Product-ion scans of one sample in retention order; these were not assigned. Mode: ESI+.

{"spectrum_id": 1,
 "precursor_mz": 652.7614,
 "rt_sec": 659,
 "mz": [337.104, 649.444, 649.111, 649.778, 338.108, 648.781, 305.092, 249.064, 247.046, 307.102],
 "intensity": [100, 86, 69, 50, 18, 16, 14, 11, 11, 11]}

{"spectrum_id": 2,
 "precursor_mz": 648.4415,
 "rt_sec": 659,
 "mz": [648.442, 337.105, 447.291, 621.414, 389.246, 249.065, 505.330, 467.306, 563.375, 174.072],
 "intensity": [100, 5, 1, 1, 1, 1, 1, 1, 1, 1]}

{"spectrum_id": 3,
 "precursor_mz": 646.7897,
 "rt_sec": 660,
 "mz": [337.105, 447.294, 232.114, 117.089, 409.267, 621.423, 203.092, 438.292, 117.959, 389.252],
 "intensity": [100, 51, 47, 38, 35, 32, 32, 29, 26, 24]}

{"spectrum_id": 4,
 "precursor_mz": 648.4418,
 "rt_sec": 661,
 "mz": [648.441, 337.103, 621.425, 447.295, 563.378, 174.071, 438.284, 423.184, 505.332, 389.252],
 "intensity": [100, 4, 1, 1, 1, 1, 1, 1, 1, 1]}

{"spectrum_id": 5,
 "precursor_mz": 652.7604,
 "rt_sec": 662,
 "mz": [337.104, 649.443, 649.110, 649.781, 338.108, 563.381, 365.147, 621.414, 648.779, 652.761],
 "intensity": [100, 87, 51, 37, 28, 16, 16, 15, 14, 13]}

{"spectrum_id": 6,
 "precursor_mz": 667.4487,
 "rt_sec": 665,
 "mz": [667.452, 117.958, 115.962, 563.382, 119.954, 174.072, 97.066],
 "intensity": [100, 2, 2, 2, 2, 1, 1]}

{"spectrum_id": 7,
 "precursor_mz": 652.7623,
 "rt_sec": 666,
 "mz": [337.103, 649.446, 649.107, 649.777, 338.112, 117.961, 307.105, 99.079, 621.419, 115.964],
 "intensity": [100, 56, 40, 24, 20, 16, 13, 12, 11, 8]}

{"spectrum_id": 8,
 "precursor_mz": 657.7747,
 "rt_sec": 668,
 "mz": [657.772, 447.291, 467.309, 438.289, 496.323, 525.353, 496.836, 379.234, 389.251, 437.276],
 "intensity": [100, 20, 20, 20, 17, 16, 16, 15, 14, 13]}

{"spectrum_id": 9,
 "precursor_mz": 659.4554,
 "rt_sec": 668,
 "mz": [657.772, 657.439, 389.250, 496.323, 409.268, 380.245, 117.090, 438.782, 445.275, 447.293],
 "intensity": [100, 81, 24, 21, 19, 18, 18, 18, 18, 16]}

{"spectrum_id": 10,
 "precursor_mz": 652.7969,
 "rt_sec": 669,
 "mz": [337.105, 649.442, 338.109, 649.110, 117.959, 117.090, 137.105, 649.779, 563.373, 115.963],
 "intensity": [100, 27, 22, 19, 15, 13, 11, 10, 9, 9]}

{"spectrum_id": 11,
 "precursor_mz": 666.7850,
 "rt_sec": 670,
 "mz": [666.785, 563.379, 409.271, 438.287, 447.293, 467.300, 663.467, 175.132, 505.340, 621.418],
 "intensity": [100, 6, 5, 5, 5, 5, 5, 4, 4, 4]}

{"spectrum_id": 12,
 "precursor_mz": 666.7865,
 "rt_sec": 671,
 "mz": [666.781, 409.265, 447.299, 663.470, 389.251, 664.471, 157.101, 622.430, 380.238, 563.378],
 "intensity": [100, 8, 8, 7, 6, 5, 5, 5, 4, 4]}

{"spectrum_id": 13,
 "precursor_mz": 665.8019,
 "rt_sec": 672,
 "mz": [389.252, 663.471, 438.288, 467.308, 115.964, 380.241, 496.334, 447.297, 554.375, 563.385],
 "intensity": [100, 92, 84, 75, 73, 72, 69, 44, 44, 41]}

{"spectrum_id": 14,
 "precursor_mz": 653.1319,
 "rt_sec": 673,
 "mz": [337.105, 338.106, 505.336, 447.293, 233.175, 117.091, 115.964, 175.134, 87.044, 157.124],
 "intensity": [100, 25, 19, 19, 11, 11, 10, 10, 9, 8]}

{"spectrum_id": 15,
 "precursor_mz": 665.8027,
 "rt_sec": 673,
 "mz": [663.464, 621.417, 438.290, 467.811, 409.266, 389.251, 447.292, 380.246, 115.962, 331.208],
 "intensity": [100, 75, 70, 67, 66, 58, 56, 54, 53, 53]}

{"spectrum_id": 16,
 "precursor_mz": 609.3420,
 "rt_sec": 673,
 "mz": [609.340, 607.326],
 "intensity": [100, 28]}

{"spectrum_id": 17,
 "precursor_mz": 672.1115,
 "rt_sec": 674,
 "mz": [668.793, 668.458, 669.127, 668.125, 672.111, 669.462, 115.963, 481.232, 365.147, 563.375],
 "intensity": [100, 100, 32, 16, 16, 11, 5, 4, 4, 4]}

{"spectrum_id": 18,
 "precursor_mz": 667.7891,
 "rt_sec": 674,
 "mz": [667.789, 667.455, 668.124, 667.115, 666.784, 667.269, 667.628],
 "intensity": [100, 87, 61, 2, 2, 1, 1]}

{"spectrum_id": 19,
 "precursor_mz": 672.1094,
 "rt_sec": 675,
 "mz": [668.457, 668.795, 669.126, 668.127, 672.116, 669.458, 667.785, 669.796, 667.456, 389.251],
 "intensity": [100, 87, 42, 27, 12, 9, 8, 4, 4, 4]}

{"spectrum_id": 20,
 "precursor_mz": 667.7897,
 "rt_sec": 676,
 "mz": [667.789, 667.455, 668.124, 667.121, 666.779, 667.551],
 "intensity": [100, 88, 63, 2, 1, 1]}

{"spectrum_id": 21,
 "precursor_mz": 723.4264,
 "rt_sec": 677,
 "mz": [685.437, 667.788, 667.454, 668.125, 686.444, 668.459, 687.443, 668.788, 551.334, 495.274],
 "intensity": [100, 70, 58, 46, 32, 13, 7, 6, 4, 4]}

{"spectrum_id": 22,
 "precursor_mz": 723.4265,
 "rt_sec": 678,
 "mz": [685.438, 686.442, 667.453, 667.785, 668.122, 687.446, 607.392, 668.457, 551.330, 495.264],
 "intensity": [100, 30, 11, 10, 6, 4, 3, 3, 3, 2]}

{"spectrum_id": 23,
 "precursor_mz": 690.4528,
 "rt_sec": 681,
 "mz": [687.462, 667.789, 667.454, 687.134, 668.124, 686.798, 668.459, 688.142, 687.804, 688.449],
 "intensity": [100, 89, 84, 65, 60, 38, 32, 20, 18, 12]}

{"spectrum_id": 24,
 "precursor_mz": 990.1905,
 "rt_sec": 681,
 "mz": [990.188, 667.444, 668.118],
 "intensity": [100, 5, 5]}

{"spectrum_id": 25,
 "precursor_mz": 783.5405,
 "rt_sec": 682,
 "mz": [783.541, 667.791, 781.190, 667.456, 337.103, 117.959, 764.534, 764.194, 668.122],
 "intensity": [100, 28, 18, 14, 11, 9, 7, 7, 6]}

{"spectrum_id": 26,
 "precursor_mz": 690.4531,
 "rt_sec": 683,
 "mz": [687.135, 687.470, 667.787, 667.456, 686.805, 668.120, 687.806, 668.456, 688.140, 688.474],
 "intensity": [100, 88, 50, 49, 41, 39, 31, 15, 10, 8]}

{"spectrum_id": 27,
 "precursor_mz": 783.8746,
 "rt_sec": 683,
 "mz": [783.874, 667.790, 781.187, 782.196, 667.454, 668.115],
 "intensity": [100, 17, 14, 10, 8, 7]}

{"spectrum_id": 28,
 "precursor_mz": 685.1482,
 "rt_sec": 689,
 "mz": [667.458, 667.794, 409.263, 337.106, 467.309, 233.173, 583.902, 563.380, 681.999, 175.133],
 "intensity": [100, 96, 83, 51, 51, 47, 47, 45, 45, 44]}

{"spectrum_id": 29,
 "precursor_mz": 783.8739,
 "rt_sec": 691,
 "mz": [783.873, 782.181, 781.193, 687.477, 686.811, 687.123, 129.987, 668.115, 778.644],
 "intensity": [100, 6, 4, 3, 3, 2, 2, 2, 2]}

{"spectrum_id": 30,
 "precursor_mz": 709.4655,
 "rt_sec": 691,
 "mz": [687.137, 686.804, 687.469, 365.136, 687.799, 707.173, 688.144, 686.133, 705.808, 686.466],
 "intensity": [100, 85, 52, 23, 22, 18, 12, 6, 5, 5]}

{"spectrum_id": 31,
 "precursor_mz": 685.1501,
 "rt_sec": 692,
 "mz": [129.987, 380.243, 216.926, 409.272, 679.463, 90.975, 525.843, 438.294, 667.788, 496.313],
 "intensity": [100, 96, 77, 74, 74, 69, 62, 62, 58, 56]}

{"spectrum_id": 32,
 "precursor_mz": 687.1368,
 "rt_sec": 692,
 "mz": [687.137, 685.444],
 "intensity": [100, 1]}

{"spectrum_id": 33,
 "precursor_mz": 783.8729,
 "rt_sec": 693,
 "mz": [783.874, 781.193, 687.134, 686.792, 782.187, 59.050, 64.978, 216.921, 687.463, 80.952],
 "intensity": [100, 4, 4, 4, 3, 2, 2, 2, 2, 2]}

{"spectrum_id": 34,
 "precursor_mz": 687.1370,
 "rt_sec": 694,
 "mz": [687.137, 685.430],
 "intensity": [100, 1]}

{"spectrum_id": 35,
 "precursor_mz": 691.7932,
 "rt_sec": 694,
 "mz": [688.141, 688.475, 691.801, 688.807, 687.809, 667.455, 661.792, 687.127, 689.172, 668.459],
 "intensity": [100, 63, 47, 24, 21, 6, 6, 5, 4, 4]}

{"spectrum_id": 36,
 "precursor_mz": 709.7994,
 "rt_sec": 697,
 "mz": [687.138, 686.804, 687.470, 687.806, 688.141, 706.146, 365.136, 706.485, 707.169, 708.171],
 "intensity": [100, 90, 68, 28, 13, 12, 9, 7, 7, 7]}

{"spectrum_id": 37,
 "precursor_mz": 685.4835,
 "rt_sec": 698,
 "mz": [438.285, 679.468, 389.246, 563.378, 467.312, 226.952, 371.240, 447.294, 496.333, 621.419],
 "intensity": [100, 86, 81, 78, 76, 65, 60, 58, 58, 56]}

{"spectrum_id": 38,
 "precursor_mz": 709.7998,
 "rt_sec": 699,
 "mz": [687.138, 686.802, 687.469, 687.805, 706.483, 706.148, 688.140, 706.817, 365.138, 707.165],
 "intensity": [100, 87, 52, 24, 17, 16, 12, 9, 9, 8]}

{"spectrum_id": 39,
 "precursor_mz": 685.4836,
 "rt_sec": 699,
 "mz": [158.964, 679.464, 409.267, 389.257, 467.305, 621.418, 117.090, 438.789, 129.987, 438.293],
 "intensity": [100, 96, 90, 75, 72, 71, 65, 62, 56, 56]}

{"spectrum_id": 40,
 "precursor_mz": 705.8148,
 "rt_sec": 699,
 "mz": [687.135, 686.801, 705.812, 687.470, 687.803, 365.133, 226.952, 688.145, 158.963, 129.987],
 "intensity": [100, 65, 48, 34, 18, 14, 8, 8, 3, 3]}

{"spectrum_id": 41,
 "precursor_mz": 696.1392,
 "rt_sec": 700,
 "mz": [696.135, 226.950, 158.963, 693.482, 216.921, 681.459, 582.375],
 "intensity": [100, 11, 11, 9, 6, 5, 5]}

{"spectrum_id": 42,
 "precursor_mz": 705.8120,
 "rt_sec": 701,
 "mz": [687.136, 705.811, 686.804, 687.477, 687.807, 688.144, 365.137, 226.951, 337.106, 265.961],
 "intensity": [100, 88, 87, 40, 20, 9, 8, 7, 3, 3]}

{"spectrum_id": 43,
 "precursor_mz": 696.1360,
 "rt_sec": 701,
 "mz": [696.134, 226.950, 692.809, 466.299, 255.934, 158.965, 408.255, 265.965, 680.796, 693.131],
 "intensity": [100, 19, 11, 10, 8, 8, 8, 7, 7, 6]}

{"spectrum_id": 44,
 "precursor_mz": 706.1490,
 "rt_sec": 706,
 "mz": [706.148, 687.137, 686.803, 687.474, 687.803, 226.951, 365.137, 688.135, 265.961, 366.139],
 "intensity": [100, 30, 26, 16, 5, 4, 4, 2, 2, 2]}

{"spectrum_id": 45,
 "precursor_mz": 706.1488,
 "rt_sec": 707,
 "mz": [706.148, 687.136, 686.799, 687.469, 687.799, 226.952, 365.136, 158.966, 90.980, 366.147],
 "intensity": [100, 15, 13, 9, 3, 3, 3, 2, 1, 1]}

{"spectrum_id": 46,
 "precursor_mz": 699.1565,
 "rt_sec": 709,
 "mz": [696.473, 696.133, 696.804, 697.131, 158.965, 226.953, 438.282, 697.472, 467.310, 90.977],
 "intensity": [100, 60, 50, 33, 26, 16, 12, 11, 10, 10]}

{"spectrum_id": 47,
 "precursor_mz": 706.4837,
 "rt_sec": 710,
 "mz": [706.484, 686.802, 687.137, 687.478, 226.950, 365.135, 158.963, 687.813, 366.143, 679.457],
 "intensity": [100, 3, 3, 2, 1, 1, 1, 1, 1, 1]}

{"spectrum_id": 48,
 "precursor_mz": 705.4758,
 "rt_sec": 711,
 "mz": [705.477, 686.800, 687.138, 226.951, 687.469, 365.137, 90.979, 184.886, 448.301, 554.380],
 "intensity": [100, 33, 30, 20, 19, 18, 7, 5, 5, 5]}

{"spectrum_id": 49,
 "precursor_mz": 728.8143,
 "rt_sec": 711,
 "mz": [706.483, 706.148, 706.816, 707.152, 226.950, 705.810, 707.484, 685.442, 158.963, 686.445],
 "intensity": [100, 81, 70, 31, 18, 14, 12, 12, 11, 10]}

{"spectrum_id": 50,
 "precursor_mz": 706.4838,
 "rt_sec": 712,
 "mz": [706.484, 686.803, 365.136, 687.138, 226.950, 687.476, 703.993, 158.964],
 "intensity": [100, 3, 1, 1, 1, 1, 1, 1]}

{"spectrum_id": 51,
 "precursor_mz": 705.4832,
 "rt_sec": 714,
 "mz": [705.478, 226.950, 687.132, 365.136, 158.963, 686.794, 496.333, 129.989, 447.290, 679.475],
 "intensity": [100, 23, 23, 17, 14, 10, 10, 8, 7, 7]}

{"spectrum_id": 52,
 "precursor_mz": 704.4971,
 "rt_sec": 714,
 "mz": [226.950, 365.135, 265.962, 687.142, 686.810, 496.834, 158.964, 700.867, 366.148, 467.309],
 "intensity": [100, 72, 46, 42, 40, 28, 28, 26, 23, 22]}

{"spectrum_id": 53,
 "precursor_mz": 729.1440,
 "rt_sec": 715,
 "mz": [706.483, 706.819, 706.150, 707.155, 707.482, 725.492, 158.963, 226.951, 685.439, 265.963],
 "intensity": [100, 71, 68, 31, 11, 6, 5, 5, 4, 4]}

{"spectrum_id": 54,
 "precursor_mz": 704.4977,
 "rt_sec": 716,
 "mz": [226.951, 365.135, 158.963, 371.247, 265.963, 216.922, 438.288, 679.467, 701.488, 281.056],
 "intensity": [100, 85, 47, 39, 37, 35, 34, 31, 31, 31]}

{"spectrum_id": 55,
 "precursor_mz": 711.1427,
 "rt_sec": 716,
 "mz": [707.486, 707.821, 708.157, 707.157, 711.150, 686.802, 687.136, 687.469, 708.486, 706.842],
 "intensity": [100, 48, 27, 22, 19, 11, 10, 7, 7, 6]}

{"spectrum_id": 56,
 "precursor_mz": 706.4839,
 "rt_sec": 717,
 "mz": [706.484, 226.950],
 "intensity": [100, 1]}

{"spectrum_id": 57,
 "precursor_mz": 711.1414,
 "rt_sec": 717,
 "mz": [707.485, 707.822, 707.150, 708.159, 711.142, 708.489, 709.175, 709.476, 200.952, 706.480],
 "intensity": [100, 46, 30, 28, 16, 7, 7, 5, 5, 4]}

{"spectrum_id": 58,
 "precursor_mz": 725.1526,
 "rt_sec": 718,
 "mz": [706.149, 706.485, 706.819, 725.160, 707.152, 707.480, 226.952, 685.442, 398.833, 686.455],
 "intensity": [100, 83, 68, 33, 31, 10, 9, 6, 4, 4]}

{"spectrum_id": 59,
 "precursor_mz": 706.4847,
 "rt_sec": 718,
 "mz": [706.484, 706.150, 706.819, 705.812, 706.342, 705.482, 706.236],
 "intensity": [100, 88, 67, 1, 1, 1, 1]}

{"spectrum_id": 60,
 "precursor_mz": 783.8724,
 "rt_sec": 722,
 "mz": [783.873, 706.143, 706.484, 216.921, 158.966, 707.142, 226.954, 265.962, 782.203, 781.190],
 "intensity": [100, 9, 9, 8, 6, 5, 5, 4, 3, 3]}

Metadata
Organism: Homo sapiens
Instrument: maXis
This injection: treatment: after probiotic supplement; material: rectal swab; method: C18 RP-UHPLC, positive, Bruker maXis Impact; clinical group: pregnant
Project: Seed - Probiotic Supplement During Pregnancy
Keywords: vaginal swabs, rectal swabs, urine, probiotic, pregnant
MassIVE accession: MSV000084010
